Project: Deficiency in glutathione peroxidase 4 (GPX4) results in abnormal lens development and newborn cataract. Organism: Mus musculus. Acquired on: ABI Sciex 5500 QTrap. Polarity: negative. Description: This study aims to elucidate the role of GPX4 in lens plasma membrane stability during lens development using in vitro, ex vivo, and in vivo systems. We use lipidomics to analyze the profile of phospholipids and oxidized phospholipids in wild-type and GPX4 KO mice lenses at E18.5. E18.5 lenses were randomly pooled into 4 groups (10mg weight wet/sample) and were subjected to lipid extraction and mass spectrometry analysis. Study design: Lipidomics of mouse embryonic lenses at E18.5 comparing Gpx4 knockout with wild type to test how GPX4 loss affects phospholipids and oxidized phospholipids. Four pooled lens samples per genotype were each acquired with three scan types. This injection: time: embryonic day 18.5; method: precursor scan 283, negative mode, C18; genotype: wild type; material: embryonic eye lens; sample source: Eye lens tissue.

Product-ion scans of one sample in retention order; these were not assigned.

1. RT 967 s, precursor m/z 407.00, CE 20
mz,intensity
281.00,5
283.00,10
286.97,5
298.97,12
300.98,6
302.95,19
306.98,18
307.24,6
319.02,23
320.96,7
322.95,7
326.97,26
339.16,7
340.98,6
342.92,5
346.95,49
361.04,9
366.90,41
386.94,29
387.20,14
406.91,100
407.21,67

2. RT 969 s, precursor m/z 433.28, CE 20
mz,intensity
172.10,23
214.14,35
256.97,7
289.00,10
306.96,15
308.99,22
312.99,7
316.99,7
324.95,9
326.96,19
328.96,10
332.98,20
345.01,14
346.97,13
348.99,18
352.98,33
364.98,7
372.93,55
392.92,32
405.20,17
412.90,51
432.91,100

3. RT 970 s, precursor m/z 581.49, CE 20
mz,intensity
297.25,38
299.10,9
332.08,9
353.12,8
356.92,8
374.97,14
380.96,7
416.94,8
417.94,8
436.95,9
455.00,9
457.96,7
481.96,11
494.02,8
494.80,9
500.97,12
520.93,15
521.96,10
535.41,100
541.89,12
562.04,17
581.42,38

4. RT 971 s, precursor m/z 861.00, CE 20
mz,intensity
309.30,16
311.27,6
337.33,14
414.91,3
429.11,3
445.00,3
446.93,3
490.87,3
522.84,3
528.92,4
551.00,3
574.93,3
576.92,3
584.85,3
614.99,3
616.85,3
636.82,4
696.95,4
800.48,100
801.45,14
820.84,4
860.84,6

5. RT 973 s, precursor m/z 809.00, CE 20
mz,intensity
340.95,36
364.99,40
388.91,30
424.86,26
430.90,29
454.86,30
466.90,58
504.89,35
543.06,32
562.96,36
574.91,27
584.87,28
588.84,36
616.89,29
624.82,33
644.85,45
688.95,66
708.84,27
748.85,68
768.89,59
788.85,29
808.86,100

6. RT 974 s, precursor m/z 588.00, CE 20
mz,intensity
317.95,12
335.97,11
352.05,20
363.97,16
381.98,11
384.05,21
399.96,14
403.95,19
421.95,21
423.94,30
427.90,13
439.96,21
443.95,24
447.94,17
459.90,13
467.91,14
487.91,18
507.94,23
527.93,48
547.89,45
567.91,44
587.88,100

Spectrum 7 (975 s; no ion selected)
mz,intensity
408.40,29
496.50,19
501.29,43
702.85,24
746.75,52
789.50,62
807.00,100

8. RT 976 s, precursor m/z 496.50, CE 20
mz,intensity
306.97,13
312.96,15
316.98,10
333.00,27
339.07,13
350.93,13
352.93,22
356.94,15
368.97,27
370.93,18
372.87,15
376.90,14
390.93,10
392.94,16
396.91,36
416.94,23
436.88,20
450.35,13
456.89,35
476.91,31
496.36,24
496.90,100

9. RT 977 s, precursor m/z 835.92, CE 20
mz,intensity
255.25,57
283.21,32
311.33,100
312.31,71
338.99,58
365.99,25
402.91,50
416.90,29
419.20,49
420.19,30
437.40,24
483.05,27
484.88,34
503.91,26
572.00,27
587.06,27
675.93,32
715.79,50
755.92,45
775.84,41
795.93,30
835.79,94

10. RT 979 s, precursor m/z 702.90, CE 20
mz,intensity
350.94,23
402.95,29
418.91,31
430.97,23
438.91,27
452.91,17
476.91,20
478.92,38
498.91,17
516.95,16
518.92,27
542.92,28
551.85,16
558.93,21
578.83,20
582.88,19
602.87,44
622.89,34
642.89,33
662.90,35
682.84,51
702.88,100

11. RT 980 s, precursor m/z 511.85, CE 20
mz,intensity
308.00,9
326.00,10
327.92,59
339.10,11
347.99,16
356.00,10
364.00,10
365.99,10
367.95,13
369.99,11
372.00,16
385.92,9
387.91,16
391.94,11
407.95,9
411.94,17
427.98,9
431.94,27
451.92,20
471.90,32
491.87,24
511.93,100

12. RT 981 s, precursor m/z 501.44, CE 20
mz,intensity
297.10,37
302.80,51
314.97,55
316.94,100
328.90,41
334.95,47
336.98,44
337.99,30
340.98,40
354.96,36
357.04,53
362.00,44
372.98,42
374.92,62
402.04,31
414.07,32
420.90,42
421.91,60
440.87,33
441.84,87
460.94,44
461.89,58
